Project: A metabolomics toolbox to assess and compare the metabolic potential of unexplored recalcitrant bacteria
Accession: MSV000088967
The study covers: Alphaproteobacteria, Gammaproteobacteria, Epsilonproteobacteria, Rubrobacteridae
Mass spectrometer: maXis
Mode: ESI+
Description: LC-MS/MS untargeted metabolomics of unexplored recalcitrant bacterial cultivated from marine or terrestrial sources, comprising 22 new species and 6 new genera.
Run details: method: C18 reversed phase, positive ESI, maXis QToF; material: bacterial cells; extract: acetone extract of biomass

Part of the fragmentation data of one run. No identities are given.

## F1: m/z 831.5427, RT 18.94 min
551.3013 1; 831.5430 100

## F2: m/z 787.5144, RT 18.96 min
507.2772 1; 787.5168 100

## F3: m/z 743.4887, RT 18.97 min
743.4897 100

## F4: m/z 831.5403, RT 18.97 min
551.3007 1; 831.5424 100

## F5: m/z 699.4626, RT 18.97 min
418.2000 1; 699.4644 100

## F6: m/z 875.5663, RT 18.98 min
595.3304 1; 875.5684 100

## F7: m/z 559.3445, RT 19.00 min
307.2643 3; 493.3068 2; 559.3445 100

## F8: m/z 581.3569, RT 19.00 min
307.2626 3; 581.3577 100

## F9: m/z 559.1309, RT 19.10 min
559.1309 100; 559.3455 30

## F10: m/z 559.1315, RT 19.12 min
226.9515 4; 559.1314 100

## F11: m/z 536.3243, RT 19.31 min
265.9618 5; 536.3248 100

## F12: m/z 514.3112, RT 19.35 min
514.3110 100

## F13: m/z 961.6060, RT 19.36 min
961.6067 100

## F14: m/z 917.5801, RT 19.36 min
917.5793 100

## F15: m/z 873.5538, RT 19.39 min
873.5534 100

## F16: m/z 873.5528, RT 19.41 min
873.5526 100

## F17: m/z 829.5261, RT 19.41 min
829.5273 100

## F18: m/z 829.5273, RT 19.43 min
827.5450 4; 829.5271 100

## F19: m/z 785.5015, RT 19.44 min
184.0739 12; 195.0031 5; 785.5001 100

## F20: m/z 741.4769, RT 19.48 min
741.4750 100

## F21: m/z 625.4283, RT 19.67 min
625.4282 100

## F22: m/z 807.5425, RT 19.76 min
551.3036 1; 807.5442 100

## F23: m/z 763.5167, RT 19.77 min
763.5168 100

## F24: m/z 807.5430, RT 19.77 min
551.3035 1; 807.5434 100

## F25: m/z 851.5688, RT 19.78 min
595.3286 1; 851.5698 100

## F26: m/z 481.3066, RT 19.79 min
283.2640 4; 284.2667 1; 481.3061 100

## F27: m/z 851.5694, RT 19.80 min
595.3299 1; 851.5695 100

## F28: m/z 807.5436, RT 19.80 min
551.3010 1; 807.5430 100

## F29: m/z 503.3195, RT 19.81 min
89.0600 1; 283.2630 4; 284.2668 1; 503.3185 100

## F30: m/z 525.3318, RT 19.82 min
89.0599 1; 133.0861 1; 283.2635 4; 284.2663 1; 525.3318 100

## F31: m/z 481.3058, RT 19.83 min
89.0599 1; 133.0860 1; 283.2633 3; 284.2677 1; 481.3059 100

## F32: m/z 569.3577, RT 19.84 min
90.9763 1; 226.9521 3; 283.2630 4; 284.2659 1; 503.3198 1; 503.8207 1; 569.3579 100

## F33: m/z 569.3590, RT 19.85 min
90.9770 1; 226.9509 4; 283.2628 3; 284.2666 1; 503.3167 1; 569.3576 100

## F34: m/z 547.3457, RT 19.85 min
283.2639 3; 284.2675 1; 545.3976 1; 547.3449 100

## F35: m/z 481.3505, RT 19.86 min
283.2635 1; 481.3501 100

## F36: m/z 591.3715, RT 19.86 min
283.2630 5; 309.2799 2; 525.3300 2; 591.3712 100

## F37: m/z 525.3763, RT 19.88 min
525.3314 13; 525.3759 100; 525.8329 7

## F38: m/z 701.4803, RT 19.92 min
701.4807 100; 701.8453 1

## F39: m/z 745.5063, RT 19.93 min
463.2521 1; 745.5067 100

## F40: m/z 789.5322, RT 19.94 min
507.2766 1; 579.2968 1; 789.5329 100

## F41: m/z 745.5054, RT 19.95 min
463.2515 1; 535.2727 1; 745.5074 100

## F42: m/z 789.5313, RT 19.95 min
507.2771 1; 579.2975 1; 789.5328 100

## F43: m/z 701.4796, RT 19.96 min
701.4800 100; 701.8441 1

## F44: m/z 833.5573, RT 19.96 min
551.3028 1; 623.3244 1; 833.5585 100

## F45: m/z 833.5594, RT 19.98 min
551.3037 1; 623.3256 1; 833.5592 100

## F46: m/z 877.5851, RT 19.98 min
595.3299 1; 667.3505 1; 877.5851 100

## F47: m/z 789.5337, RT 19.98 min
507.2773 1; 579.2971 1; 789.5323 100

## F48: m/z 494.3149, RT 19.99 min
89.0597 1; 133.0862 1; 309.2788 6; 310.2822 1; 494.3136 100

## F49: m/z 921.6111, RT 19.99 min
639.3559 2; 640.3592 1; 711.3776 1; 921.6114 100

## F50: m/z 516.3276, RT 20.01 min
89.0599 1; 133.0858 1; 309.2791 6; 310.2827 1; 516.3268 100

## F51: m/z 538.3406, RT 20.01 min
89.0598 1; 133.0859 1; 309.2791 5; 310.2827 1; 538.3399 100

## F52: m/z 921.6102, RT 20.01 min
639.3543 1; 640.3588 1; 711.3755 1; 921.6116 100

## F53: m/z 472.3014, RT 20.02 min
89.0596 3; 133.0856 2; 177.1116 1; 309.2790 7; 310.2819 2; 472.3005 100

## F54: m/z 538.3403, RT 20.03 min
89.0599 1; 133.0863 1; 309.2795 6; 310.2829 2; 538.3394 100

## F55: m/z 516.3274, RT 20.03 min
89.0599 1; 133.0858 1; 309.2788 5; 310.2822 1; 516.3261 100

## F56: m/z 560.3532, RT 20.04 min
89.0595 1; 133.0859 1; 309.2787 5; 310.2819 1; 560.3519 100

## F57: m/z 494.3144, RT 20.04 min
89.0596 1; 133.0857 1; 309.2789 4; 310.2825 1; 494.3135 100

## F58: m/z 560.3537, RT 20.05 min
89.0599 1; 133.0863 1; 309.2795 5; 310.2829 2; 560.3531 100

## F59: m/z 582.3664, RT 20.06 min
89.0596 1; 133.0860 1; 309.2795 4; 310.2828 1; 516.3271 1; 582.3661 100

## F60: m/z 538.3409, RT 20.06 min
89.0596 1; 133.0864 1; 309.2794 5; 310.2827 1; 538.3401 100

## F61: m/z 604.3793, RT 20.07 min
89.0601 1; 309.2795 4; 310.2825 1; 538.3401 1; 538.8416 1; 604.3796 100

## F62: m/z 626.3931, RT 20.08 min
89.0597 1; 133.0860 1; 309.2789 4; 310.2825 1; 560.3536 2; 560.8528 1; 561.3564 1; 626.3925 100

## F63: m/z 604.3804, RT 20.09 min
89.0601 1; 133.0861 1; 309.2799 5; 310.2828 1; 538.3404 1; 538.8417 1; 604.3793 100

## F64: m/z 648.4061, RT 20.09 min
89.0592 1; 133.0856 1; 309.2793 4; 310.2828 1; 582.3658 3; 582.8661 1; 648.4053 100

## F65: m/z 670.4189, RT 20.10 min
133.0856 1; 265.9633 1; 309.2801 3; 310.2803 1; 604.3788 5; 604.8813 3; 634.3792 1; 670.4191 100

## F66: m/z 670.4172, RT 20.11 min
309.2791 3; 310.2831 1; 604.3801 3; 604.8789 2; 670.4177 100

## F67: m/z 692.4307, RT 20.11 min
70.0653 3; 115.0868 2; 226.9514 2; 309.2794 4; 626.3929 6; 626.8920 3; 627.3978 2; 656.3915 2; 692.4314 100

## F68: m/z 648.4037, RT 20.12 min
226.9521 1; 309.2786 4; 582.3636 2; 648.4045 100

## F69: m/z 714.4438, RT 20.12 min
309.2775 3; 648.4053 7; 648.9047 4; 714.4440 100

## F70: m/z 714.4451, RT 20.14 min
648.4058 5; 714.4444 100

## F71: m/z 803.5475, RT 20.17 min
70.0647 5; 745.6435 8; 746.6456 3; 803.5478 100

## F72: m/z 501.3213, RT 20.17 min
90.9767 9; 158.9637 3; 226.9518 15; 501.3211 100

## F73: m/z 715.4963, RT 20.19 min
714.4459 12; 714.9480 8; 715.4459 3; 715.4956 100

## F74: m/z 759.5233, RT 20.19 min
184.0734 7; 195.0030 3; 759.5220 100

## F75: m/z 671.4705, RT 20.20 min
669.4122 7; 669.9122 7; 671.4695 100

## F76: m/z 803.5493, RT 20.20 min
116.0712 3; 745.6432 8; 746.6508 5; 801.5328 3; 803.5473 100

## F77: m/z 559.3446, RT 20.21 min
265.0436 2; 309.2798 4; 310.2842 2; 523.8361 2; 559.3444 100

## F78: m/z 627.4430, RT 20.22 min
560.3507 3; 625.3839 48; 625.4250 4; 625.8846 42; 627.4428 100

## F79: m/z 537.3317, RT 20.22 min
265.9624 3; 309.2777 3; 501.3199 1; 537.3320 100

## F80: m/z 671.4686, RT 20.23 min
226.9518 5; 265.9620 6; 603.3715 9; 669.4097 26; 669.9114 24; 671.4709 100

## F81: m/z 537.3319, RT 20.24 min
87.0440 1; 265.9619 1; 309.2794 2; 537.3313 100

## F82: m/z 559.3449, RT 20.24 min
87.0442 1; 226.9523 1; 309.2795 2; 557.3464 3; 559.3448 100

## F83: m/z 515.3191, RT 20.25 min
87.0431 1; 309.2789 3; 515.3193 100

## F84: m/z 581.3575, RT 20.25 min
87.0437 2; 309.2792 4; 515.3185 2; 579.3602 9; 581.3583 100

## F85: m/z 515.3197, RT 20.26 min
87.0440 1; 309.2800 2; 515.3187 100

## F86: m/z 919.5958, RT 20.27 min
637.3394 1; 709.3584 1; 919.5949 100

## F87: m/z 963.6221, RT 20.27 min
681.3676 1; 903.5978 1; 961.6375 1; 963.6199 100

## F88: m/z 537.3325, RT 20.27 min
265.9629 2; 309.2796 2; 535.3340 2; 537.3319 100

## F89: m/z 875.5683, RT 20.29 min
593.3143 1; 875.5688 100

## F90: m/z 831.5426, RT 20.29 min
184.0736 1; 226.9509 1; 831.5438 100

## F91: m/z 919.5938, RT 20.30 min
637.3391 1; 917.6141 2; 919.5953 100

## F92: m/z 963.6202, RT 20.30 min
226.9507 2; 961.6340 7; 963.6209 100

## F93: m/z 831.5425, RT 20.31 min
226.9513 1; 831.5436 100

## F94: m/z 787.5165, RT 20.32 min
96.0815 1; 731.6302 1; 732.6331 1; 787.5169 100

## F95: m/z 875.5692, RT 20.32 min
226.9527 1; 873.5855 2; 875.5693 100

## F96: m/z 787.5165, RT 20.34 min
96.0810 1; 226.9513 1; 731.6297 1; 787.5165 100

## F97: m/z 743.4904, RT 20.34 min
226.9512 1; 265.9640 1; 743.4903 100

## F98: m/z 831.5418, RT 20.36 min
829.5549 4; 831.5425 100

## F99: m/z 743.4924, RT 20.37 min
195.0036 1; 226.9513 1; 265.9641 1; 743.4915 100

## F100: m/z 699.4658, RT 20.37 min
226.9516 4; 418.2015 2; 699.4646 100
